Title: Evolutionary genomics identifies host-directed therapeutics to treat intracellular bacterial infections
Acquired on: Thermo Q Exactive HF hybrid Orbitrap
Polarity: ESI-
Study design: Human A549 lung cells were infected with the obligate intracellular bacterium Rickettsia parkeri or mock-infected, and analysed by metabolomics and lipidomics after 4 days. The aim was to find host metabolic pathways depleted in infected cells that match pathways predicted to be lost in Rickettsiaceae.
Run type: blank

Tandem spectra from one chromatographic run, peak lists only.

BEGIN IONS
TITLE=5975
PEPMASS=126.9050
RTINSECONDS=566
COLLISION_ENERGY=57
57.017 2
99.455 2
104.400 2
126.905 100
END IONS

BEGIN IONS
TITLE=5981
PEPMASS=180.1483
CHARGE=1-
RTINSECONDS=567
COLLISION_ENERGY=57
76.955 2
90.996 2
92.920 8
136.910 5
138.096 2
138.126 100
163.121 3
180.149 13
END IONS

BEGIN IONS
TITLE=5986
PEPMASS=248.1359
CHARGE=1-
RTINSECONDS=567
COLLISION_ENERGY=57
95.082 4
123.871 3
138.126 100
163.122 4
180.148 77
248.136 6
END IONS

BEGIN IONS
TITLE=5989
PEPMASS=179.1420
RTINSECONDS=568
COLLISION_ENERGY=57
81.945 2
83.995 2
136.114 2
137.120 100
138.127 85
162.116 4
163.122 4
179.142 14
END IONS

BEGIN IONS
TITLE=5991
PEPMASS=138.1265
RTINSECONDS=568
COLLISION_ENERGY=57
100.074 7
100.977 10
113.025 8
138.126 100
END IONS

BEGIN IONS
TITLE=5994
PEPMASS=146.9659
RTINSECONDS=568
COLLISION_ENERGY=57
61.988 100
87.925 23
102.949 24
104.893 8
END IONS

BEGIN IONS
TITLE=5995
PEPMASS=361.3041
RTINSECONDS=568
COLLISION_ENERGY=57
138.126 83
180.148 100
228.163 4
234.212 4
END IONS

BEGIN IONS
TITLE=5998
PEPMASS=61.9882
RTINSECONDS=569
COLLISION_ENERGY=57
61.988 100
END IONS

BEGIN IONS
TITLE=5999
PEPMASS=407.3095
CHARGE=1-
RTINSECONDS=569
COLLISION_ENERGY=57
52.067 30
57.927 32
57.931 29
138.126 48
180.148 100
235.071 31
302.698 51
END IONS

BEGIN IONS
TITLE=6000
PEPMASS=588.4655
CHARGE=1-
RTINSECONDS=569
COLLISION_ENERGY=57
104.922 8
138.126 47
180.148 100
361.302 28
END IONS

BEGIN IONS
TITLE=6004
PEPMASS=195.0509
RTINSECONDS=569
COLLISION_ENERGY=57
311.094 100
681.421 99
END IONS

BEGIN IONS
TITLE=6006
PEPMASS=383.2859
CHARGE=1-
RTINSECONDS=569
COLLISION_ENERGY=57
54.013 4
89.094 3
137.119 4
138.127 100
163.122 5
167.818 4
180.148 82
240.201 4
326.969 4
383.284 7
END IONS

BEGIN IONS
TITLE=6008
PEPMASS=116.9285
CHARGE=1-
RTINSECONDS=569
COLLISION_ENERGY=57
51.056 2
57.057 2
73.029 5
99.926 67
116.928 100
END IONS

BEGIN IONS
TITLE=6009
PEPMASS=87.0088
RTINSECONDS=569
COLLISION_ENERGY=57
56.168 47
87.009 100
END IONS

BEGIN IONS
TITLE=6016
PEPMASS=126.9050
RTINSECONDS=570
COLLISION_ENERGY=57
51.765 1
53.226 1
58.755 1
58.907 1
63.504 2
71.775 2
82.548 1
83.992 2
118.241 2
126.905 100
END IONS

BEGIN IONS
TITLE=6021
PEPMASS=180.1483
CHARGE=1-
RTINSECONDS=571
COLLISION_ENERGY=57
92.920 1
137.120 2
138.102 1
138.126 100
138.157 2
163.122 3
180.148 14
END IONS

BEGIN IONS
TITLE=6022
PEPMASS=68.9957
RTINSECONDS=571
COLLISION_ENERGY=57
68.996 100
END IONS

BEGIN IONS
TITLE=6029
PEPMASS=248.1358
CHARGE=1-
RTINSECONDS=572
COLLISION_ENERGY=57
76.835 4
79.804 4
86.402 4
138.126 100
180.148 78
248.135 6
END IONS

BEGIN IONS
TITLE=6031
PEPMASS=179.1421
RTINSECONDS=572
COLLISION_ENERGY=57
51.395 6
60.692 5
65.162 5
137.120 100
138.126 65
179.142 12
END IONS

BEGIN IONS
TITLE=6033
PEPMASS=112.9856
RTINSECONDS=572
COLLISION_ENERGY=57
68.996 100
112.986 4
END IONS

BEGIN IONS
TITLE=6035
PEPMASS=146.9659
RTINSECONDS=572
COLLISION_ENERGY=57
61.988 100
87.926 12
90.933 4
102.949 19
123.947 5
140.041 2
END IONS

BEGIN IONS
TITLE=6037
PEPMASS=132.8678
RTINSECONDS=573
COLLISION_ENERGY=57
58.074 5
120.494 5
128.283 5
132.868 100
END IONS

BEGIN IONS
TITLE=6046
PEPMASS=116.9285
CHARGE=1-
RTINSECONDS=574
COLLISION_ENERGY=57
51.017 1
68.042 2
73.029 4
99.926 69
103.131 1
116.928 100
END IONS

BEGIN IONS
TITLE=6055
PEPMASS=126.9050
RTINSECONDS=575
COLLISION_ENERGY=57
59.429 1
68.643 1
117.108 1
118.440 2
126.905 100
END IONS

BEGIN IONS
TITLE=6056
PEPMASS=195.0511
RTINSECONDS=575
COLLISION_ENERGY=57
215.662 69
363.369 87
609.621 77
860.780 78
1400.215 100
END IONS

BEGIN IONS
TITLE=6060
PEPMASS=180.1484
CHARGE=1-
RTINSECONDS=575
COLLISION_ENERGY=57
78.013 4
92.920 18
136.910 7
138.126 100
180.148 9
END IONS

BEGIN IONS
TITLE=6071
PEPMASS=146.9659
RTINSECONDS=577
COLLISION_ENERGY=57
61.988 100
87.925 12
89.876 2
102.949 11
123.947 3
END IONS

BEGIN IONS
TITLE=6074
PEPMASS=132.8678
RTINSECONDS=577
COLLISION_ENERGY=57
55.504 5
65.754 5
79.352 5
80.390 4
80.861 5
132.868 100
END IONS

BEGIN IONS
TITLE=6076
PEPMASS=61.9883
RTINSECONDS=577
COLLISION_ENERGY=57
61.988 100
END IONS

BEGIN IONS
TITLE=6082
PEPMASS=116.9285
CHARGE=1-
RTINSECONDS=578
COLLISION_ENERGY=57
64.884 2
73.029 2
99.926 79
116.928 100
END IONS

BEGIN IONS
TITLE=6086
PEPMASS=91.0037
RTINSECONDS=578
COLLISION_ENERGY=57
62.025 100
63.731 86
69.606 81
END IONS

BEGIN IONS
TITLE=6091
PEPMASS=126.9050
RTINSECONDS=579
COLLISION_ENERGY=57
55.068 1
104.919 1
126.905 100
END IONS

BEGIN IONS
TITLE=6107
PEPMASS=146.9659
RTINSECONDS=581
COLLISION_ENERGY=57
61.988 100
86.010 2
87.925 13
102.949 21
123.946 4
END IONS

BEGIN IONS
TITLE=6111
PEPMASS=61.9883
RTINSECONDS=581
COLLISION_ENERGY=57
61.988 100
END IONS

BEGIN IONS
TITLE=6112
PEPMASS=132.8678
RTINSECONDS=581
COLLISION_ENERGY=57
53.804 2
81.024 2
98.584 2
132.868 100
END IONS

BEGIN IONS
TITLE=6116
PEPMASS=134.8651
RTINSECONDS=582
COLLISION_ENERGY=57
83.304 3
84.405 3
98.960 3
101.165 3
134.865 100
END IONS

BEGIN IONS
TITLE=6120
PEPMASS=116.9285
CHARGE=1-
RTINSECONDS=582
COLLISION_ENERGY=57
73.029 3
99.926 61
116.928 100
END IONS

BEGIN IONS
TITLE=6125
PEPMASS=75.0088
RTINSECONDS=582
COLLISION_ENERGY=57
75.009 100
END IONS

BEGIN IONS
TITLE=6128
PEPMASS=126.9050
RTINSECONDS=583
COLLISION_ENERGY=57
63.736 1
70.331 1
84.593 1
91.639 1
108.772 1
126.905 100
END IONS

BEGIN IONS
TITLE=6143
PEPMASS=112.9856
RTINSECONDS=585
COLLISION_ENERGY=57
68.996 100
112.985 3
END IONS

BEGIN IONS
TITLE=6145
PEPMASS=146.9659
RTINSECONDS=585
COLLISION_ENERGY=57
61.988 100
87.925 13
90.933 4
102.949 17
105.935 3
123.947 6
END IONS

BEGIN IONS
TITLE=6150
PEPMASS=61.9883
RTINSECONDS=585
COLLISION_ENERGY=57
61.988 100
END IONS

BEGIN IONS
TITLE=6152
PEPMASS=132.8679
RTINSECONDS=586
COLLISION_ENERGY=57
59.999 5
69.917 5
83.064 5
132.868 100
END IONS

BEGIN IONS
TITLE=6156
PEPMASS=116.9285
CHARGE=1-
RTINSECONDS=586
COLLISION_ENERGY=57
73.030 3
99.926 66
100.926 2
105.140 1
116.929 100
END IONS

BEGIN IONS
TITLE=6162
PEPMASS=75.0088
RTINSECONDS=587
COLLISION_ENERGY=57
71.368 7
75.009 100
END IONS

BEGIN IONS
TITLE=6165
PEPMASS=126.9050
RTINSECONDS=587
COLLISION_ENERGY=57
101.742 1
126.905 100
END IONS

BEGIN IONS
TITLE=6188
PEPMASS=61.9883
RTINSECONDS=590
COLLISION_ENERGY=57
61.988 100
END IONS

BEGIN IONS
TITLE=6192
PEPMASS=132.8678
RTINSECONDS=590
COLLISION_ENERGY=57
53.381 5
53.961 5
73.579 5
132.868 100
END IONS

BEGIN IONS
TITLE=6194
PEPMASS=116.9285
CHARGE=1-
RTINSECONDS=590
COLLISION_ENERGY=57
70.968 2
73.029 3
99.926 76
108.094 2
116.928 100
END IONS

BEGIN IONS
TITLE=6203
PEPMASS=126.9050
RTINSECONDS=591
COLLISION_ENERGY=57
126.882 4
126.905 100
126.933 2
END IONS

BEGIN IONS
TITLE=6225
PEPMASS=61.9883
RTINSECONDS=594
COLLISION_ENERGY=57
61.988 100
END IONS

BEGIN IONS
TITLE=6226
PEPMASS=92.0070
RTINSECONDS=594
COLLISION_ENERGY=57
78.573 100
END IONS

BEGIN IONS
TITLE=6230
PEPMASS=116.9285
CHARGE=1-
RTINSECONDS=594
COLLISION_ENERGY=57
73.029 3
99.926 73
116.928 100
END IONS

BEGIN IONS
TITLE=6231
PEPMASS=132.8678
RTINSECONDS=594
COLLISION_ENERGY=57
62.874 5
62.921 4
63.600 4
66.982 6
72.221 5
93.583 6
132.868 100
END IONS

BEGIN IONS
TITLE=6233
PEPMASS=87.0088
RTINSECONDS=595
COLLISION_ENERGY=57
61.610 46
87.009 100
END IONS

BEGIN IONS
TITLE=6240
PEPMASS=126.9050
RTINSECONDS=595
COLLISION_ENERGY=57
73.993 2
97.009 1
104.926 1
126.905 100
END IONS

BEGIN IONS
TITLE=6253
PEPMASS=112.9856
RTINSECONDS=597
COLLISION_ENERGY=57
68.996 100
112.986 4
END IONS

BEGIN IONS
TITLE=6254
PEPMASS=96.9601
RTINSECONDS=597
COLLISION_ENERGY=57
78.939 1
78.959 65
79.957 18
96.960 100
END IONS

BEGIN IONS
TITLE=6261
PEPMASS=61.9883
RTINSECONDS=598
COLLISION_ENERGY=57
61.988 100
END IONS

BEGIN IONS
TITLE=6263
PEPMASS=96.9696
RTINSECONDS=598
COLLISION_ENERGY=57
78.959 7
79.957 100
END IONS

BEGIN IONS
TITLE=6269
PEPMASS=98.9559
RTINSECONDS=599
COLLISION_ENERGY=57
79.957 1
81.953 19
98.956 100
END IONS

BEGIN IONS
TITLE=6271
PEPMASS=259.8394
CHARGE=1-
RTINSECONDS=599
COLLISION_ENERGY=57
99.926 38
115.921 9
179.845 1
179.883 100
179.929 1
259.840 22
END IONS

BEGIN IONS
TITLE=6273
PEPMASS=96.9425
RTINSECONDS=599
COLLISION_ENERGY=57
79.957 100
END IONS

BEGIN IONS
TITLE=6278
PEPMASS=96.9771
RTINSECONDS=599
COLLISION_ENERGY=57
79.957 100
END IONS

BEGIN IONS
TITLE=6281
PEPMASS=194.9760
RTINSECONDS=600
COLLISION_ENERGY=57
79.957 6
96.960 100
END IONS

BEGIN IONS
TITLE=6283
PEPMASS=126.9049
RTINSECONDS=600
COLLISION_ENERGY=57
90.794 1
104.619 1
126.905 100
END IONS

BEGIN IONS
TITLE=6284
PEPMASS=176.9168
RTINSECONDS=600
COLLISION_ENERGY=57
79.957 5
92.996 4
96.960 100
111.876 1
176.916 2
END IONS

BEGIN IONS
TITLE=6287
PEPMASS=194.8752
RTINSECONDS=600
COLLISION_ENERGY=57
79.957 6
96.960 100
END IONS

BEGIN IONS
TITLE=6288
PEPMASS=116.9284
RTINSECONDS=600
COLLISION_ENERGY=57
73.029 6
99.926 67
107.690 3
116.929 100
END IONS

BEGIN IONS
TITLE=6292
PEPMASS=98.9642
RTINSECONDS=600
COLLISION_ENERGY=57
63.939 3
79.957 5
81.953 100
81.962 15
98.964 98
END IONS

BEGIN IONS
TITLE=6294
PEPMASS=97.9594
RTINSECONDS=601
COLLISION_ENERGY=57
72.215 5
80.957 15
88.172 4
97.959 100
END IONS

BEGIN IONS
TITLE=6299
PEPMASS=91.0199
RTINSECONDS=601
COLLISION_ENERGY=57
62.527 90
62.648 100
73.048 81
END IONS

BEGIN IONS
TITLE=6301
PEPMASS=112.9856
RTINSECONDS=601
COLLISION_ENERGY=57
68.996 100
112.985 3
END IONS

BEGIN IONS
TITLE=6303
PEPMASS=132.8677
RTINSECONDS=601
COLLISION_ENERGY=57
51.834 3
52.219 3
87.800 2
104.925 3
105.510 3
128.197 2
132.868 100
END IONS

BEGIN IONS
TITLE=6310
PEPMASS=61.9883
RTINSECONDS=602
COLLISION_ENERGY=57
61.988 100
END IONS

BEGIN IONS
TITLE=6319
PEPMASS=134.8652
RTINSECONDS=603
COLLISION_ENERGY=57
53.207 4
55.433 5
60.019 5
67.304 5
71.619 4
72.294 4
77.662 4
111.392 4
134.865 100
END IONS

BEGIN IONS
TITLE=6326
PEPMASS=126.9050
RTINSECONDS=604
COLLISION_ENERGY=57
62.034 1
74.999 1
99.004 1
126.905 100
END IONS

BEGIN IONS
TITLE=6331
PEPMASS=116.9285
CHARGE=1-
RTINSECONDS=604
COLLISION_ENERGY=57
73.030 5
99.926 73
116.928 100
END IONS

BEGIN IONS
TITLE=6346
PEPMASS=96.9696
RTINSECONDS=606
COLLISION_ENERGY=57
70.903 4
78.959 90
79.957 100
END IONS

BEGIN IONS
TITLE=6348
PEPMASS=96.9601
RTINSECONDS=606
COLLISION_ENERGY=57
78.959 16
79.957 18
96.960 100
END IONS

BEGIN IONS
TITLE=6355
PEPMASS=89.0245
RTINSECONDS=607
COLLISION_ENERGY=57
74.526 3
89.024 100
END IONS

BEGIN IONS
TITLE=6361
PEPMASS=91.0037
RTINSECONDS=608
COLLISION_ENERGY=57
87.001 100
END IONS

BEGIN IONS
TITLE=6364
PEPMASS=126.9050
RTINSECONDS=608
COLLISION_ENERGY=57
51.532 1
56.634 1
86.004 1
126.905 100
END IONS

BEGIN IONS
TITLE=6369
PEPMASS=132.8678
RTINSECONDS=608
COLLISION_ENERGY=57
55.498 5
82.491 5
88.845 6
102.550 5
132.868 100
END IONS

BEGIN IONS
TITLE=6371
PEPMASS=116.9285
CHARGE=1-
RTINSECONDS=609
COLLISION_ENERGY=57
73.029 4
99.926 73
116.928 100
END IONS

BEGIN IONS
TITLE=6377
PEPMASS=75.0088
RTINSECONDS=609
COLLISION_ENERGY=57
75.009 100
END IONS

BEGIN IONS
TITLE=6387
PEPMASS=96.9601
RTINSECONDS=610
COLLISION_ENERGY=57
78.959 38
79.957 21
96.960 100
END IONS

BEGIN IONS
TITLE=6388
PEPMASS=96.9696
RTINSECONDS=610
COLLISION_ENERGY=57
78.959 100
79.957 53
92.008 3
END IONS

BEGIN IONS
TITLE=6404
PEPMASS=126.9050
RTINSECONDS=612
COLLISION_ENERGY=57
56.225 1
58.532 2
62.358 1
72.393 1
75.297 1
116.943 2
126.905 100
END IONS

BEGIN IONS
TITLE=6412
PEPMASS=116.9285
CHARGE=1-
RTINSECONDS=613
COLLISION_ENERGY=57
73.029 5
99.926 75
100.925 2
116.928 100
END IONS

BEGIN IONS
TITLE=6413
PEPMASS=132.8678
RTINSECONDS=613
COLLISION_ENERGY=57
58.059 5
75.067 5
104.918 6
132.868 100
END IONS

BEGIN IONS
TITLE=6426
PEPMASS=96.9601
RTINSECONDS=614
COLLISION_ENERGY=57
50.078 1
58.055 1
78.959 61
79.957 20
96.960 100
END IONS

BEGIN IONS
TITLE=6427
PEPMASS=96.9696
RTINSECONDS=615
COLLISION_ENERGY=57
57.979 2
78.959 100
79.957 32
END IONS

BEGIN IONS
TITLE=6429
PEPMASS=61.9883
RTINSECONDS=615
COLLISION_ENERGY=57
61.988 100
END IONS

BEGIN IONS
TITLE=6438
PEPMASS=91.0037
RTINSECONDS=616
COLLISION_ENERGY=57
59.691 100
64.980 95
78.122 92
END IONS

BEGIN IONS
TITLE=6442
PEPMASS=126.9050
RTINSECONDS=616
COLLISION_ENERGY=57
50.193 1
69.435 1
75.810 1
112.308 1
117.659 1
126.905 100
END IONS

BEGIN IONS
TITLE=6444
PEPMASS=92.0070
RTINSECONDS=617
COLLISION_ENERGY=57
54.283 83
56.858 87
73.396 98
77.620 100
82.650 90
END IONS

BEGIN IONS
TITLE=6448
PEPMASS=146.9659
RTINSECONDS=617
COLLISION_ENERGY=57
61.988 100
87.925 21
102.949 27
120.832 3
123.947 7
END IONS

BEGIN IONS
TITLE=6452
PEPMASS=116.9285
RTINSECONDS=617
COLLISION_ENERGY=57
64.583 3
73.029 9
99.926 70
114.717 3
116.928 100
END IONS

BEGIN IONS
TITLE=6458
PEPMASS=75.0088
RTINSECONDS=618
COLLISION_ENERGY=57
50.449 7
75.009 100
END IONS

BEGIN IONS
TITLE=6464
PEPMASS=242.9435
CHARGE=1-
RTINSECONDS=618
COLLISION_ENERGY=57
50.055 5
73.042 6
118.966 35
140.840 6
141.132 6
146.961 55
174.956 100
END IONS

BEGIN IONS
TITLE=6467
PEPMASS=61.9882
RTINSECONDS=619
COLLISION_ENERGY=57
61.988 100
END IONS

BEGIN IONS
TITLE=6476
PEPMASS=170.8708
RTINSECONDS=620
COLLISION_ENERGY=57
53.659 4
76.540 4
77.572 5
126.881 100
END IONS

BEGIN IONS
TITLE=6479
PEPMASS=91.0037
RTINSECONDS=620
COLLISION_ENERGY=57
50.105 100
54.584 85
59.087 95
78.923 84
81.519 88
83.245 78
END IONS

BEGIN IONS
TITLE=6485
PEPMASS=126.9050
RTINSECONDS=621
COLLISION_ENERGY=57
58.570 2
126.905 100
END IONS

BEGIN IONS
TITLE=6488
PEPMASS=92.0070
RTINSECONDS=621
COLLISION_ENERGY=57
51.250 100
58.877 87
END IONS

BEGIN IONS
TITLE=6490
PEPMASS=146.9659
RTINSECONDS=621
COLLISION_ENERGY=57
61.988 100
87.925 30
102.949 24
118.966 15
123.946 10
133.968 5
END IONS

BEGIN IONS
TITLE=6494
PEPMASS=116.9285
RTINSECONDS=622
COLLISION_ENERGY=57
73.030 8
95.928 3
99.926 74
116.928 100
END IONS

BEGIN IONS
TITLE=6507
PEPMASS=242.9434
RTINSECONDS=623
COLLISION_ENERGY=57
118.966 29
132.989 7
146.961 48
174.956 100
END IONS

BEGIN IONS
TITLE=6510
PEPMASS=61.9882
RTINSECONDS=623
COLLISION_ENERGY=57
61.988 100
END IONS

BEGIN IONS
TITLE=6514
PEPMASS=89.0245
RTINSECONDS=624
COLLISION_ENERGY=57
89.024 100
END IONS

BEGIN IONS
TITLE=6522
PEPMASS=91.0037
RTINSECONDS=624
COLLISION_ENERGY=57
60.791 90
62.694 100
END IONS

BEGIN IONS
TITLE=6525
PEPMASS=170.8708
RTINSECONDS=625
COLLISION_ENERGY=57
80.930 6
126.881 100
END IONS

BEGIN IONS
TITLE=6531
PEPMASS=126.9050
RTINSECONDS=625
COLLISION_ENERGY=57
53.449 1
72.374 1
80.008 1
87.648 1
126.905 100
END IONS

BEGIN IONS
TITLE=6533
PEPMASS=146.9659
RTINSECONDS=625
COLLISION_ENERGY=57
58.959 4
61.988 100
65.991 3
83.995 4
87.925 24
90.971 4
102.949 25
118.966 13
123.946 6
END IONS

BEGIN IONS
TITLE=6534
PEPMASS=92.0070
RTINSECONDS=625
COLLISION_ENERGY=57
51.944 100
66.632 95
67.662 91
END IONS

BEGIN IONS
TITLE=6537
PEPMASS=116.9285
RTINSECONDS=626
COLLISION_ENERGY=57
73.029 9
82.010 4
83.987 3
86.024 3
99.926 67
116.928 100
END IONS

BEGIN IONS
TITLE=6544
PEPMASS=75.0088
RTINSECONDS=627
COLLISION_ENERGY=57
72.993 7
75.009 100
END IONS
